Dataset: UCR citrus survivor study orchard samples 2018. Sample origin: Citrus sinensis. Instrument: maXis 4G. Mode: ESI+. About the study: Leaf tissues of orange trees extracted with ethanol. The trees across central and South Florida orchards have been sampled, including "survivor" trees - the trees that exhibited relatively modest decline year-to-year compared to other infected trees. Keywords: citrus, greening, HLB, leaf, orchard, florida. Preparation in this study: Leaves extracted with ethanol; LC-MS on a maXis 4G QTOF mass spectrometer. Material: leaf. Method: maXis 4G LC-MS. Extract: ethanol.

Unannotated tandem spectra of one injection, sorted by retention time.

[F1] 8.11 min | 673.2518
++ [5–25 %]:
567.2294 / 657.2384 / 670.3428
+++ [25–60 %]:
349.1433 / 501.2243 / 595.2199 / 613.2267 / 656.2452
++++ [> 60 %]:
655.2419 / 673.2482

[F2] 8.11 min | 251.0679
+++ [25–60 %]:
81.0693 / 182.9793 / 195.0661 / 197.0502 / 199.0529 / 237.0960 / 245.2249
++++ [> 60 %]:
82.0729 / 136.9312 / 246.9855

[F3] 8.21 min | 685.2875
++ [5–25 %]:
493.2213 / 517.2233 / 545.2551 / 573.2410 / 579.2286 / 623.2868 / 683.4346
+++ [25–60 %]:
591.2614 / 592.2685
++++ [> 60 %]:
685.2866

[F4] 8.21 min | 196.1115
++ [5–25 %]:
82.8731 / 98.9743 / 134.0184 / 161.1331 / 196.1088
+++ [25–60 %]:
131.0006 / 143.0302
++++ [> 60 %]:
152.0320 / 161.0374 / 170.0417

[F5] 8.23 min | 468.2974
+ [≤ 5 %]:
89.0600 / 166.0914 / 173.0601 / 177.1077 / 256.8801 / 259.0960 / 373.2108 / 431.2578 / 465.7906
++++ [> 60 %]:
468.2970

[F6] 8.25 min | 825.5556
+ [≤ 5 %]:
229.0869 / 257.1920 / 275.2012 / 300.9965 / 335.2650 / 499.5995 / 542.4077 / 821.5856 / 822.5911
++++ [> 60 %]:
825.5545

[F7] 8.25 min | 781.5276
+ [≤ 5 %]:
149.0955 / 311.2554 / 349.2857 / 368.9641 / 760.5510 / 777.5764 / 777.6309 / 778.5402 / 778.6079
++++ [> 60 %]:
781.5280

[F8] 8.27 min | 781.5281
+ [≤ 5 %]:
89.0594 / 321.1949 / 337.2802 / 349.1705 / 363.2960 / 485.2670 / 523.3456 / 623.2468 / 777.5670
++++ [> 60 %]:
781.5272

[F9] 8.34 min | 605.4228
+ [≤ 5 %]:
351.1612 / 501.2300 / 549.2635
++ [5–25 %]:
345.2325 / 346.2425 / 350.1477 / 447.2136 / 579.2622
+++ [25–60 %]:
349.1418
++++ [> 60 %]:
605.4222

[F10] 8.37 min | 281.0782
++ [5–25 %]:
83.0862 / 97.1007 / 97.9973 / 107.0571 / 109.1040 / 150.8661 / 193.0471 / 197.0248 / 268.1689
++++ [> 60 %]:
281.0757

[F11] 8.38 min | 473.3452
+ [≤ 5 %]:
157.2052 / 165.0855 / 230.0875 / 248.0556 / 351.1772 / 432.1473 / 471.2759
++ [5–25 %]:
266.0691 / 434.1074
++++ [> 60 %]:
473.3450

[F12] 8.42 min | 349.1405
++ [5–25 %]:
135.0762 / 179.1392 / 181.0906 / 190.0302 / 203.0529 / 264.0879 / 275.2686 / 299.1178 / 309.1304
++++ [> 60 %]:
349.1440

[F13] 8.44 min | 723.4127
++ [5–25 %]:
100.1103 / 120.0798 / 137.1330 / 223.2287 / 277.2275 / 282.1139 / 283.1801 / 679.2391
++++ [> 60 %]:
222.2204 / 723.4090

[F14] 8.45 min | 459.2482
+ [≤ 5 %]:
147.0432 / 165.0563 / 229.0886 / 251.1975 / 337.2650 / 457.3465
++ [5–25 %]:
183.0405 / 187.0402 / 311.2490
++++ [> 60 %]:
459.2497

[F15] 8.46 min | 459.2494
++ [5–25 %]:
98.9846 / 135.1192 / 148.9978 / 183.0465 / 229.0928 / 251.2009 / 311.2527 / 315.0947 / 449.1473
++++ [> 60 %]:
459.2470

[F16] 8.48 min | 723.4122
++ [5–25 %]:
270.1093 / 277.2243 / 335.2603 / 721.4969
+++ [25–60 %]:
120.0798 / 345.2464 / 607.2687
++++ [> 60 %]:
222.2193 / 721.3748 / 723.4073

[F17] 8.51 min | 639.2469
++ [5–25 %]:
311.2719 / 345.2357 / 397.1930 / 499.1986 / 519.1793 / 552.2374 / 571.2615
+++ [25–60 %]:
608.2686 / 637.2637
++++ [> 60 %]:
639.2462

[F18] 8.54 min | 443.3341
+ [≤ 5 %]:
150.1376 / 231.2042 / 282.0765 / 285.0746 / 292.0806 / 333.0565 / 436.1421 / 441.3211
++ [5–25 %]:
441.1195
++++ [> 60 %]:
443.3343

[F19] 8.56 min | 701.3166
++ [5–25 %]:
445.1962 / 451.1925
+++ [25–60 %]:
516.2167 / 637.2954 / 655.2730 / 656.2796 / 699.4396
++++ [> 60 %]:
591.2647 / 699.3044 / 701.3180

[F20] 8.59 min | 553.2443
++ [5–25 %]:
259.0988 / 379.1957 / 407.2174 / 423.1786 / 437.1971 / 465.1901 / 525.2455 / 526.2631
+++ [25–60 %]:
393.2043
++++ [> 60 %]:
553.2452

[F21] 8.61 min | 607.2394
++ [5–25 %]:
346.2369 / 350.1378 / 351.1447 / 447.2078 / 474.2000 / 519.2402 / 547.2378 / 579.2580 / 580.2762
++++ [> 60 %]:
349.1426

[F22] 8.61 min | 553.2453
++ [5–25 %]:
303.1040 / 320.1942 / 420.1379 / 437.1890 / 437.2081 / 438.1992 / 526.1868 / 551.2490
+++ [25–60 %]:
525.2452
++++ [> 60 %]:
553.2469

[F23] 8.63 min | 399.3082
+ [≤ 5 %]:
79.0584 / 93.0707 / 117.0686 / 138.0885 / 321.0609 / 369.3016 / 397.1865
++ [5–25 %]:
261.2314
+++ [25–60 %]:
121.0647
++++ [> 60 %]:
399.3087

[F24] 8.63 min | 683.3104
+++ [25–60 %]:
448.2159 / 639.2436
++++ [> 60 %]:
229.0795 / 241.1450 / 504.2654 / 509.2160 / 537.2068 / 570.2458 / 621.2358 / 637.2731

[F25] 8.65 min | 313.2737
++ [5–25 %]:
81.0693 / 142.0771 / 149.0144 / 198.0569 / 228.0820 / 257.0798 / 311.1265 / 311.2513
+++ [25–60 %]:
229.0854
++++ [> 60 %]:
313.2761

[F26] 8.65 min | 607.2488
++ [5–25 %]:
281.0820 / 350.1431 / 376.3227 / 378.2704 / 431.1851 / 519.2352 / 579.2623
++++ [> 60 %]:
349.1427 / 377.2665 / 607.2546

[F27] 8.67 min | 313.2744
++ [5–25 %]:
85.0988 / 185.0943 / 211.0723 / 213.0879 / 214.0649 / 229.0534 / 229.0842 / 238.1172 / 257.0895
++++ [> 60 %]:
313.2755

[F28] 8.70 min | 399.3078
+ [≤ 5 %]:
109.0612 / 163.0770 / 223.0437 / 288.9598 / 295.1943 / 333.1747 / 375.1259 / 386.1097
++ [5–25 %]:
311.2971
++++ [> 60 %]:
399.3092

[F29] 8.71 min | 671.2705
++ [5–25 %]:
441.1888 / 467.1724 / 468.1752 / 469.1857 / 481.1487 / 569.2371 / 599.2385
+++ [25–60 %]:
598.2363
++++ [> 60 %]:
597.2347 / 671.2708

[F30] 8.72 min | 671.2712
++ [5–25 %]:
441.1901 / 467.1702 / 468.1733 / 481.1513 / 496.1713 / 569.2407 / 599.2366
+++ [25–60 %]:
598.2350
++++ [> 60 %]:
597.2347 / 671.2712

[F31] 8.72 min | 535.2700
++ [5–25 %]:
330.1056 / 405.2037 / 433.2246 / 447.2200 / 483.1707 / 489.2618 / 533.3795
++++ [> 60 %]:
281.0782 / 532.3937 / 535.2695

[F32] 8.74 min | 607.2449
++ [5–25 %]:
281.0802 / 350.1465 / 417.1773 / 417.2034 / 431.1814 / 447.2198 / 548.2422 / 579.2572
+++ [25–60 %]:
547.2407
++++ [> 60 %]:
349.1407

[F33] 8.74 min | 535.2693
++ [5–25 %]:
111.0024 / 259.0938 / 282.0846 / 299.0887 / 401.1163 / 405.2247 / 531.3859
+++ [25–60 %]:
532.3948 / 535.2706
++++ [> 60 %]:
281.0817

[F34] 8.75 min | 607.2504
++ [5–25 %]:
350.1407 / 377.2691 / 445.1998 / 447.2104 / 474.1983 / 519.2403 / 547.2310 / 579.2517
+++ [25–60 %]:
349.1412
++++ [> 60 %]:
607.2584

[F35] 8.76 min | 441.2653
++ [5–25 %]:
110.0339 / 123.0419 / 183.0405 / 273.0779 / 319.1950 / 337.2042 / 393.2341 / 439.2450
+++ [25–60 %]:
313.2725
++++ [> 60 %]:
441.2644

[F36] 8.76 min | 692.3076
++ [5–25 %]:
517.2479 / 532.2186 / 545.2338 / 548.2305 / 560.2651 / 561.2628 / 605.2991
+++ [25–60 %]:
634.2951
++++ [> 60 %]:
633.2949 / 692.3077

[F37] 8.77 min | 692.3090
++ [5–25 %]:
545.2404 / 604.2987 / 605.2947 / 618.2706 / 643.2480 / 689.3010 / 690.2938
+++ [25–60 %]:
634.2983
++++ [> 60 %]:
633.2947 / 692.3065

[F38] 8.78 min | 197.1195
++ [5–25 %]:
95.0846 / 162.0426 / 167.0240 / 179.0402 / 182.0521 / 186.0797 / 191.0614
+++ [25–60 %]:
129.0252 / 149.0106
++++ [> 60 %]:
131.0034

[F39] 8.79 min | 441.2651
++ [5–25 %]:
201.0529 / 273.0775 / 314.2755 / 337.2041 / 393.2295 / 421.2704
+++ [25–60 %]:
155.0092
++++ [> 60 %]:
183.0423 / 313.2731 / 441.2629

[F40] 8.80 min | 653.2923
+++ [25–60 %]:
319.1946 / 537.2095 / 579.2212 / 607.2457 / 635.2562
++++ [> 60 %]:
465.1920 / 479.2038 / 517.2328 / 552.2397 / 553.2431

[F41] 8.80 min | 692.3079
++ [5–25 %]:
517.2458 / 532.2715 / 545.2447 / 560.2692 / 604.2853 / 689.2895
+++ [25–60 %]:
591.2579 / 634.3024
++++ [> 60 %]:
633.2930 / 692.3052

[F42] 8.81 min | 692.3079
++ [5–25 %]:
437.1444 / 503.2589 / 517.2402 / 545.2484 / 560.2587 / 618.2688 / 635.2993
+++ [25–60 %]:
634.3046
++++ [> 60 %]:
633.2991 / 692.3112

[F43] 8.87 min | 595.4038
+ [≤ 5 %]:
221.1169 / 221.1530 / 319.1752 / 358.1980 / 494.8027 / 593.3622
++ [5–25 %]:
318.1798 / 336.1949
++++ [> 60 %]:
317.1784 / 335.1885

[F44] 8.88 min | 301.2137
++ [5–25 %]:
81.0687 / 147.0421 / 163.0744 / 181.1193 / 200.0678 / 217.0786 / 241.1451 / 273.0586
+++ [25–60 %]:
175.0392
++++ [> 60 %]:
301.2155

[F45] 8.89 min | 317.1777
++ [5–25 %]:
119.0846 / 213.0489 / 217.0494 / 224.0684 / 259.1700 / 260.0588 / 296.0822 / 297.0760
+++ [25–60 %]:
259.0942
++++ [> 60 %]:
317.1789

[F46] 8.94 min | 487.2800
+ [≤ 5 %]:
83.0860 / 109.1042 / 229.0834 / 485.2755
++ [5–25 %]:
148.9973 / 259.1006 / 339.2890 / 340.2928 / 375.1755
++++ [> 60 %]:
487.2820

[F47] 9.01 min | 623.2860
++ [5–25 %]:
475.2113 / 476.2239 / 489.2249 / 580.3002 / 621.2768
+++ [25–60 %]:
477.2239 / 551.2646 / 579.2986
++++ [> 60 %]:
550.2581 / 623.2863

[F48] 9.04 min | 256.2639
+ [≤ 5 %]:
202.0258
++ [5–25 %]:
189.0551 / 201.0565 / 205.0471 / 213.0549 / 217.0508 / 227.0715 / 243.0665
+++ [25–60 %]:
229.0477
++++ [> 60 %]:
256.2634

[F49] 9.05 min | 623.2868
++ [5–25 %]:
407.2284 / 475.2215 / 476.2251 / 555.2961
+++ [25–60 %]:
551.2581 / 579.3102 / 580.3075 / 621.2677
++++ [> 60 %]:
550.2570 / 623.2838

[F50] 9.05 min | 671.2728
++ [5–25 %]:
475.2108 / 492.2177
+++ [25–60 %]:
349.1420 / 494.2198 / 537.2086 / 597.2314 / 598.2338 / 627.2469
++++ [> 60 %]:
625.2264 / 626.2325

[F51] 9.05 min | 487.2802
++ [5–25 %]:
148.9994 / 160.1300 / 229.0522 / 229.0879 / 259.0946 / 339.2915 / 485.1945 / 485.2674
+++ [25–60 %]:
485.1059
++++ [> 60 %]:
487.2827

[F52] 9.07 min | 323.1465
++ [5–25 %]:
155.0872 / 168.0570 / 213.0555 / 239.0685 / 241.0477 / 285.1215 / 297.1202
+++ [25–60 %]:
282.0864
++++ [> 60 %]:
281.0777 / 323.1486

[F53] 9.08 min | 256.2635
++ [5–25 %]:
201.0538 / 205.0477 / 213.0528 / 217.0492 / 217.0860 / 227.0716 / 243.0658 / 244.0727
++++ [> 60 %]:
229.0489 / 256.2646

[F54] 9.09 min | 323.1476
++ [5–25 %]:
197.0910 / 213.0531 / 227.0687 / 271.0933 / 282.0804 / 285.1134 / 299.0862
+++ [25–60 %]:
297.1084
++++ [> 60 %]:
281.0794 / 323.1468

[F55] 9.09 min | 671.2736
++ [5–25 %]:
492.2131 / 529.2073 / 651.3200
+++ [25–60 %]:
345.2393 / 349.1410 / 624.2529 / 625.2382 / 669.2998 / 669.3339
++++ [> 60 %]:
623.2532

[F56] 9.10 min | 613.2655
+ [≤ 5 %]:
410.2107 / 411.2149 / 483.2346 / 484.2412
++ [5–25 %]:
353.2700 / 527.2628 / 570.2514 / 572.2597
+++ [25–60 %]:
571.2529
++++ [> 60 %]:
613.2665

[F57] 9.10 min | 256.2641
++ [5–25 %]:
189.0524 / 201.0545 / 203.0306 / 205.0476 / 217.0493 / 243.0664 / 244.0717 / 256.2626
+++ [25–60 %]:
227.0703
++++ [> 60 %]:
229.0494

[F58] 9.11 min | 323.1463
++ [5–25 %]:
185.0602 / 197.0929 / 225.0938 / 241.0457 / 255.0670 / 271.0952 / 282.0860 / 283.0870
++++ [> 60 %]:
281.0795 / 323.1460

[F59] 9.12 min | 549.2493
++ [5–25 %]:
200.9788 / 321.1579 / 321.1990 / 420.2325 / 475.2045 / 493.2627 / 521.2382 / 546.3698 / 546.4489
++++ [> 60 %]:
549.2481

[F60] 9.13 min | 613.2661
+ [≤ 5 %]:
484.2424 / 497.2159 / 527.2610 / 610.2761
++ [5–25 %]:
483.2368 / 569.2728 / 570.2466 / 572.2579
+++ [25–60 %]:
571.2546
++++ [> 60 %]:
613.2663

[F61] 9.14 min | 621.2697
++ [5–25 %]:
433.1935 / 447.2182 / 474.2059 / 475.2111 / 503.2444 / 521.2474 / 547.2281 / 549.2512 / 593.2720
++++ [> 60 %]:
621.2722

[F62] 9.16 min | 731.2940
++ [5–25 %]:
349.1402 / 430.2127 / 483.1711 / 503.2456 / 557.2509 / 629.2288 / 685.2530
+++ [25–60 %]:
585.2396 / 587.2281
++++ [> 60 %]:
731.3025

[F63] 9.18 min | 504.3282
++ [5–25 %]:
133.0859 / 232.1411 / 281.0814 / 365.1587 / 493.3371 / 501.3351 / 501.3809 / 501.8346 / 502.3761
++++ [> 60 %]:
504.3270

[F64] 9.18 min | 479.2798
++ [5–25 %]:
91.0521 / 227.1232 / 229.0859 / 259.0996 / 471.3244 / 476.2762 / 477.2749 / 477.3196
+++ [25–60 %]:
251.0693
++++ [> 60 %]:
479.2826

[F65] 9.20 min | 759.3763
++ [5–25 %]:
447.2119 / 475.2091 / 476.2249 / 517.1747 / 535.2341 / 549.2464 / 607.2549 / 756.4966
+++ [25–60 %]:
609.2665
++++ [> 60 %]:
608.2664

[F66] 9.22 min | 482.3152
++ [5–25 %]:
252.0754 / 298.1078 / 304.1315 / 423.3043 / 432.1474 / 479.8138 / 480.2580 / 480.3070 / 480.3483
++++ [> 60 %]:
482.3136

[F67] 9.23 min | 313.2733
++ [5–25 %]:
81.0685 / 166.0580 / 301.0706
+++ [25–60 %]:
149.0599 / 251.1142 / 257.0765 / 281.0527 / 283.0293 / 299.0615
++++ [> 60 %]:
313.2716

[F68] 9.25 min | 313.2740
+++ [25–60 %]:
147.0387 / 266.9986
++++ [> 60 %]:
182.0642 / 249.9909 / 251.1157 / 257.0801 / 281.0545 / 299.0637 / 299.0927 / 313.2786

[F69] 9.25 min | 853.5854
+ [≤ 5 %]:
143.0403 / 149.0617 / 217.9701 / 476.1992 / 486.4179 / 540.2044 / 807.9999 / 850.5369
++ [5–25 %]:
849.5161
++++ [> 60 %]:
853.5843

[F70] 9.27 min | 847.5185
+ [≤ 5 %]:
181.0762 / 271.1621 / 287.1451 / 613.2966 / 807.9842 / 843.5613 / 844.5601 / 845.5156 / 845.5739
++++ [> 60 %]:
847.5181

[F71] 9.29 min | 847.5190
+ [≤ 5 %]:
183.0958 / 243.0852 / 271.1464 / 287.1418 / 356.0683 / 509.2815 / 571.3599 / 808.0034 / 845.5391
++++ [> 60 %]:
847.5160

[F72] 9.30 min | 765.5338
+ [≤ 5 %]:
149.0591 / 177.1132 / 349.1376 / 353.2505 / 389.1154 / 463.2970 / 521.2457 / 625.8294 / 762.6177
++++ [> 60 %]:
765.5330

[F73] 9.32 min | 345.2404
+ [≤ 5 %]:
95.0896 / 97.0637 / 127.0045 / 243.1719 / 259.0940
++ [5–25 %]:
81.0326 / 244.2849 / 321.0606 / 327.6675
++++ [> 60 %]:
345.2451

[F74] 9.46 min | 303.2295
++ [5–25 %]:
92.0588 / 95.0879 / 139.0696 / 201.0546 / 220.1460 / 230.9915 / 245.1172 / 267.0393 / 270.1443
++++ [> 60 %]:
303.2308

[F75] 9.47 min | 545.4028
++ [5–25 %]:
195.1025 / 301.1225 / 403.2026 / 542.3227
+++ [25–60 %]:
319.1937 / 323.1494 / 324.1537 / 337.2077 / 543.3212
++++ [> 60 %]:
545.3950

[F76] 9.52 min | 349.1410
+ [≤ 5 %]:
160.9748 / 215.8739
++ [5–25 %]:
89.0602 / 151.0846 / 199.0406 / 247.1270 / 257.1047 / 292.1557 / 330.1065
++++ [> 60 %]:
349.1433

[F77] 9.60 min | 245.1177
++ [5–25 %]:
115.0733 / 116.0061 / 124.0918 / 149.0279 / 188.0395 / 188.0735 / 190.0603
+++ [25–60 %]:
131.0499
++++ [> 60 %]:
189.0524 / 245.1192

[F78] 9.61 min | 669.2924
++ [5–25 %]:
223.1161 / 349.1404 / 475.2215 / 667.2832
+++ [25–60 %]:
547.2336 / 622.2382 / 622.2715 / 623.2446 / 669.2951
++++ [> 60 %]:
621.2565

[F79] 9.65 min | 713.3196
+++ [25–60 %]:
412.1638 / 516.2086 / 517.2202 / 519.2036 / 561.2526 / 667.2766 / 669.2866
++++ [> 60 %]:
649.2729 / 650.2661 / 713.3295

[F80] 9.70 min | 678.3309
++ [5–25 %]:
349.1088 / 531.2606 / 546.2843 / 547.2895 / 590.2879 / 604.2873
+++ [25–60 %]:
349.1414 / 620.3184
++++ [> 60 %]:
619.3164 / 678.3292

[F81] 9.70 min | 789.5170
++ [5–25 %]:
95.0863 / 313.2769 / 349.2390 / 553.2669
+++ [25–60 %]:
261.2250 / 269.1775 / 275.2049 / 529.3951 / 610.4474
++++ [> 60 %]:
335.2574

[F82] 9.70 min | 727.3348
++ [5–25 %]:
681.2981 / 709.3228
+++ [25–60 %]:
545.2109 / 588.2343 / 589.2335 / 607.2503 / 664.2828
++++ [> 60 %]:
544.2074 / 663.2756 / 727.3330

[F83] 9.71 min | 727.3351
+++ [25–60 %]:
127.0390 / 211.0949 / 403.1825 / 544.2051 / 588.2269 / 601.5239 / 664.2849 / 725.4814
++++ [> 60 %]:
663.2800 / 727.3376

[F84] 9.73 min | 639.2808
++ [5–25 %]:
420.2261 / 451.2102 / 465.2286 / 521.2501 / 538.2538 / 565.2457 / 566.2552 / 581.3644 / 622.2746
++++ [> 60 %]:
639.2819

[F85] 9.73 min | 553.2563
++ [5–25 %]:
137.1019 / 144.0860 / 307.1190 / 347.1674 / 363.2018 / 375.2003 / 385.1245 / 417.3604 / 504.2632
++++ [> 60 %]:
553.2591

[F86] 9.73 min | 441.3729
++ [5–25 %]:
95.0862 / 109.1003 / 191.1769 / 229.1940 / 406.3581 / 424.3600 / 439.2291
+++ [25–60 %]:
219.1735 / 423.3617
++++ [> 60 %]:
441.3761

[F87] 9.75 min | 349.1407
+ [≤ 5 %]:
123.0527 / 169.0972 / 179.0676 / 259.0845 / 275.0869 / 298.0603 / 328.1693
++ [5–25 %]:
294.6799 / 347.2431
++++ [> 60 %]:
349.1433

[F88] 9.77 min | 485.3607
++ [5–25 %]:
121.1034 / 200.1370 / 259.0944 / 260.1037 / 337.2009 / 345.2599 / 353.9843 / 423.2471 / 483.3711
++++ [> 60 %]:
485.3594

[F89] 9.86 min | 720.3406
++ [5–25 %]:
518.2505 / 545.2429 / 546.2418 / 560.2629 / 646.3044 / 647.3038 / 663.3407
+++ [25–60 %]:
662.3290
++++ [> 60 %]:
661.3251 / 720.3397

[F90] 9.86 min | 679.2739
+++ [25–60 %]:
349.1495 / 389.1486 / 502.2306 / 603.2500 / 633.2240 / 676.4731 / 677.5085
++++ [> 60 %]:
635.2801 / 636.2919 / 679.2706

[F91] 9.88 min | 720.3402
++ [5–25 %]:
517.2463 / 545.2418 / 546.2422 / 560.2658 / 561.2637 / 646.2969 / 663.3432
+++ [25–60 %]:
662.3298
++++ [> 60 %]:
661.3253 / 720.3456

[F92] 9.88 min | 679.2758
+++ [25–60 %]:
337.0295 / 349.1486 / 350.1492 / 407.1542 / 434.3770 / 582.2618 / 638.3144 / 676.2707 / 679.2701
++++ [> 60 %]:
637.3040

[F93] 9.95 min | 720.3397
++ [5–25 %]:
517.2438 / 545.2386 / 560.2656 / 561.2715 / 633.3256 / 646.3051 / 663.3352
+++ [25–60 %]:
662.3284
++++ [> 60 %]:
661.3260 / 720.3400

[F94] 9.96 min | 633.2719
++ [5–25 %]:
295.2017 / 630.3071
+++ [25–60 %]:
552.4418 / 573.2518 / 575.2645 / 631.4734 / 633.2719
++++ [> 60 %]:
313.2043 / 331.2149 / 551.4341

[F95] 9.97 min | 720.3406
++ [5–25 %]:
517.2446 / 545.2413 / 546.2457 / 560.2665 / 561.2693 / 646.3013 / 663.3340
+++ [25–60 %]:
662.3314
++++ [> 60 %]:
661.3270 / 720.3410

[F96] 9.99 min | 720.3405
++ [5–25 %]:
517.2489 / 545.2432 / 546.2455 / 561.2687 / 646.3004 / 663.3338
+++ [25–60 %]:
560.2693 / 662.3278
++++ [> 60 %]:
661.3261 / 720.3402

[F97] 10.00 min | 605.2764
+ [≤ 5 %]:
444.2296
++ [5–25 %]:
349.1424 / 473.2332 / 474.2397 / 487.2494 / 488.2503 / 531.2386 / 532.2422 / 533.2532
++++ [> 60 %]:
605.2769

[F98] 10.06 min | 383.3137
+ [≤ 5 %]:
84.9613 / 164.0829 / 187.0369 / 201.0532 / 257.0798 / 270.1195 / 271.1000 / 381.3005
++ [5–25 %]:
313.1421
++++ [> 60 %]:
383.3131

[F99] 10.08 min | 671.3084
++ [5–25 %]:
417.2977 / 481.2252 / 496.2455 / 524.2383 / 597.2709
+++ [25–60 %]:
523.2385 / 626.2702 / 627.3196 / 671.3088
++++ [> 60 %]:
625.2666

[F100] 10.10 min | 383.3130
+ [≤ 5 %]:
123.0428 / 215.0328 / 215.0734 / 257.0812 / 364.2975 / 381.2982
++ [5–25 %]:
271.0952 / 313.1446 / 314.1461
++++ [> 60 %]:
383.3141
